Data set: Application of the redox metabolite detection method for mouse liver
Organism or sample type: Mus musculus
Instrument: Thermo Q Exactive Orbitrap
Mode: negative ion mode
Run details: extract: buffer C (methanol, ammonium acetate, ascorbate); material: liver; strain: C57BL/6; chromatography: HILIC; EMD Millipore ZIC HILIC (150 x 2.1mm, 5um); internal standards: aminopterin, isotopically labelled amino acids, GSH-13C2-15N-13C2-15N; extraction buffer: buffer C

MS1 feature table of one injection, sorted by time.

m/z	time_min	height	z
412.137	2.38	2.2e4	-
337.187	2.38	2.1e4	-
503.301	2.38	2.1e4	-
263.140	2.40	3.2e4	-
251.086	2.41	1.3e5	-
179.065	2.41	6.1e4	-
228.124	2.41	5.5e4	-
155.071	2.41	3.4e4	-
182.989	2.41	3.0e4	-
363.218	2.41	3.0e4	-
211.098	2.41	2.5e4	-
321.095	2.41	2.5e4	-
262.153	2.41	2.4e4	-
139.077	2.41	2.3e4	-
331.192	2.41	2.2e4	-
227.165	2.41	2.1e4	-
365.234	2.43	9.4e4	1
278.107	2.43	4.9e4	-
182.046	2.43	7.0e4	-
315.023	2.43	6.4e4	-
234.697	2.43	6.1e4	3
333.032	2.43	5.8e4	-
185.118	2.43	5.1e4	-
242.140	2.43	4.7e4	-
183.103	2.43	4.5e4	-
329.668	2.43	3.5e4	-
378.242	2.43	3.0e4	-
340.268	2.43	2.8e4	-
335.029	2.43	2.4e4	-
381.543	2.43	2.4e4	-
163.077	2.43	2.3e4	-
417.214	2.43	2.1e4	-
407.281	2.45	7.7e4	1
513.665	2.45	5.5e4	2
501.665	2.45	5.1e4	-
297.111	2.45	5.0e4	-
525.664	2.45	4.7e4	-
525.161	2.45	2.7e4	-
293.161	2.45	2.4e4	-
204.067	2.46	1.7e5	-
